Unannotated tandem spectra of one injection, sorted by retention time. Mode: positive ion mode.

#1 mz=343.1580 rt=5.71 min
Mass,Relative intensity
85.064,329
105.079,482
133.106,450
167.169,460
183.170,999
213.202,428
225.132,723
226.162,603
237.132,756
253.147,406
253.169,362
257.089,351
261.053,384
261.198,384
284.226,680
300.136,395
303.092,789
343.161,756

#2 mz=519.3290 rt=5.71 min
Mass,Relative intensity
114.095,378
136.068,126
151.074,123
231.150,194
257.068,138
268.211,144
277.133,223
287.154,164
317.213,129
357.222,170
358.236,129
375.271,999
393.277,176
394.182,132
396.805,123
423.204,182
481.277,167
501.348,229

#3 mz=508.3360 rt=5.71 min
Mass,Relative intensity
114.093,999
210.147,409
214.210,287
293.719,291
346.210,306
351.268,373
363.788,382
379.767,274
379.781,419
412.966,330
435.820,291
436.320,822
436.818,631
461.204,273
461.222,525
491.157,311
491.402,620
508.342,332

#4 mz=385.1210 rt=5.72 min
Mass,Relative intensity
96.086,81
114.091,999
166.117,80
195.070,172
203.183,76
213.191,105
228.162,113
228.171,73
229.184,89
266.226,75
271.080,158
303.180,117
329.083,106
340.220,95
344.189,117
344.199,89
345.129,112
376.133,101

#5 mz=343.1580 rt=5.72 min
Mass,Relative intensity
57.069,351
69.005,724
95.092,439
100.113,824
117.071,516
117.139,494
121.092,450
148.975,417
161.101,675
179.092,757
183.171,648
183.187,999
205.132,351
237.123,439
252.149,384
261.160,516
315.127,428
343.157,417

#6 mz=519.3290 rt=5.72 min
Mass,Relative intensity
100.119,105
103.042,87
114.094,184
151.069,195
195.116,90
284.727,92
287.162,145
307.162,120
325.770,128
358.231,108
375.266,999
393.123,90
393.275,283
431.267,92
454.338,163
473.827,89
501.251,105
502.267,108

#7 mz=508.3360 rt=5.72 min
Mass,Relative intensity
114.088,999
114.096,956
139.126,289
210.154,423
228.157,397
246.076,423
247.084,346
295.710,304
314.743,315
318.181,433
323.241,320
378.796,361
379.777,320
436.325,485
436.816,335
461.218,599
473.207,402
491.358,330

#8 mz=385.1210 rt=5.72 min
Mass,Relative intensity
100.115,101
114.094,999
142.122,91
147.122,199
149.068,139
184.145,110
189.987,93
196.169,106
196.183,139
263.122,110
271.079,120
283.088,99
304.172,103
329.083,167
344.191,112
345.165,99
367.154,118
385.119,144

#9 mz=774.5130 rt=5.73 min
Mass,Relative intensity
774.027,17
774.423,6
774.520,999
774.584,8

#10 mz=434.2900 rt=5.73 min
Mass,Relative intensity
100.076,36
112.118,66
114.093,218
149.025,143
149.035,35
171.006,94
171.903,30
207.065,304
209.178,28
210.155,52
229.049,999
230.058,33
309.221,32
323.232,36
352.786,32
377.256,32
416.328,52
434.292,78

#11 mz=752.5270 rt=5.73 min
Mass,Relative intensity
100.122,139
114.096,131
143.113,139
259.116,211
424.236,131
430.166,141
496.310,141
541.395,152
562.357,131
566.923,144
567.413,163
623.463,318
623.957,142
674.307,187
680.517,298
681.010,141
743.536,999
744.041,538

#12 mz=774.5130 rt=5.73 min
Mass,Relative intensity
705.757,11
768.488,5
774.520,999

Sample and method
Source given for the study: cover crops
Preparation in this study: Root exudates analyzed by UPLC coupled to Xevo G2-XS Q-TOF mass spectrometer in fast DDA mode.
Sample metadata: material: root exudate
Title: CoverCrop RootExudates LCMS/MS DDA
Keywords: cover crops
MassIVE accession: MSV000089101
